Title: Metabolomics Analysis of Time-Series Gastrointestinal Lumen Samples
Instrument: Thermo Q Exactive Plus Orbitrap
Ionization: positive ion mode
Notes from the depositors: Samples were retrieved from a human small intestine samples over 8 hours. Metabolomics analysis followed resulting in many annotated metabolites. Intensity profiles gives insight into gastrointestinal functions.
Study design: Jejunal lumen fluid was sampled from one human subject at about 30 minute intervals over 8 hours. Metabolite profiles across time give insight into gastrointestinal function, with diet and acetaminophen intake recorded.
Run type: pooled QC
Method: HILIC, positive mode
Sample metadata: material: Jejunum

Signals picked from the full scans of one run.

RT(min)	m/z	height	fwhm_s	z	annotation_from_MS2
1.51	198.1493	6.5e6	2	1
1.51	216.1598	6.2e6	2	-
1.51	261.2179	2.6e6	2	-
1.52	184.1336	3.7e6	2	-	C10H18NO2+
1.54	96.0446	2.0e7	2	1
1.54	170.1179	1.2e7	1	1	C9H16NO2+
1.54	188.1285	6.8e6	1	1	C9H18NO3+
1.54	233.1865	6.8e6	1	1
1.54	158.0273	6.6e6	3	-
1.54	83.0605	5.7e6	7	-
1.57	169.0611	4.2e6	2	1	C7H9N2O3+
1.57	214.1181	2.7e6	2	1
1.62	100.0758	2.7e7	4	-
1.63	158.0273	7.2e6	8	-
1.65	195.1232	2.6e7	3	1
1.65	212.1498	2.9e6	3	1
1.70	239.1494	4.1e6	3	1	C10H23O6+
1.71	158.0274	7.1e6	9	-
1.72	151.0968	1.2e7	2	1
1.72	168.1234	4.7e6	2	1
1.72	196.1551	3.2e6	2	1
1.72	232.0280	1.2e7	3	1	C8H9NO5S [M+H]+
1.72	249.0545	3.2e6	3	1	C8H9NO5S [M+NH4]+
1.77	83.0605	5.7e6	2	-
1.79	123.0555	6.1e6	2	1
1.80	181.0724	9.2e6	2	1
1.81	300.2904	3.5e6	2	1
1.82	83.0605	5.6e6	11	-
1.87	314.1717	1.0e7	3	1	C14H24N3O5+
1.88	269.1138	7.7e6	3	1	C12H17N2O5+
1.88	139.0505	2.8e6	4	1
1.90	272.2590	9.2e6	3	1	C16H34NO2+
1.95	286.3111	2.8e6	3	1
1.96	88.0759	3.1e6	3	-
1.96	270.3162	2.8e6	2	1
1.97	256.2640	3.3e6	2	1	C16H34NO+
1.98	185.1289	6.2e6	3	1	C9H17N2O2+
1.98	83.0605	5.5e6	1	-
2.06	227.1759	1.1e7	4	1	C12H23N2O2+
2.14	83.0605	5.7e6	10	-
2.15	88.0759	3.3e6	13	-
2.15	83.0606	5.1e6	2	-
2.23	88.0759	3.2e6	5	-
2.26	153.0662	3.3e6	7	1	C7H8N2O2 [M+H]+
2.28	83.0605	5.5e6	8	-
2.29	158.0274	7.2e6	40	-
2.29	88.0759	3.1e6	2	-
2.29	141.0007	2.7e6	79	-
2.31	122.0966	1.3e7	93	1	C8H12N+
2.35	88.0759	3.1e6	1	-
2.44	83.0605	5.4e6	13	-
2.45	88.0759	3.3e6	21	-
2.52	83.0605	5.4e6	3	-
2.54	188.1074	4.7e6	3	1
2.57	83.0605	5.1e6	2	-
2.64	100.0760	9.6e6	3	-
2.67	130.1593	1.2e7	2	1
2.67	83.0605	5.3e6	1	-
2.68	83.0605	5.1e6	1	-
2.69	96.0446	4.1e6	5	1
2.74	570.3109	2.7e6	8	1	C29H48NO8S+
2.75	174.0918	7.0e6	3	1
2.76	158.0274	7.5e6	32	-
2.76	88.0759	3.2e6	3	-
2.83	83.0605	5.4e6	6	-
2.86	83.0605	5.5e6	8	-
2.89	61.0399	4.8e6	1	-
2.91	61.0399	9.5e7	2	1
2.94	61.0399	1.4e8	4	1
2.94	121.0723	4.4e6	4	1
3.01	88.0759	3.3e6	18	-
3.02	61.0399	1.8e7	2	-
3.06	83.0606	5.2e6	2	-
3.06	570.3109	3.0e6	8	1	C29H48NO8S+
3.08	61.0400	4.4e6	1	-
3.09	61.0399	3.3e6	2	-
3.12	83.0605	5.6e6	5	-
3.22	158.0274	7.1e6	20	-
3.23	431.3941	2.9e6	6	1
3.28	83.0605	5.4e6	3	-
3.29	146.1179	4.4e6	2	-	C7H16NO2+
3.30	88.0759	3.3e6	8	-
3.32	83.0605	5.5e6	2	-
3.33	150.1430	4.5e7	6	1
3.34	146.1179	7.4e6	4	1
3.37	122.0967	2.1e7	11	1	C8H12N+
3.37	100.0759	1.0e7	89	-
3.41	83.0605	5.7e6	2	-
3.41	88.0759	3.2e6	4	-
3.43	403.3619	3.3e6	5	1
3.45	83.0605	6.1e6	1	-
3.48	83.0605	6.9e6	6	-
3.52	83.0605	4.3e6	3	-
3.52	88.0759	3.1e6	2	-
3.54	158.0274	7.0e6	11	-
3.57	88.0759	3.2e6	7	-
3.63	83.0605	4.8e6	6	-
3.67	83.0605	5.3e6	3	-
3.67	152.0710	5.3e6	4	1
3.67	375.3306	2.6e6	5	1
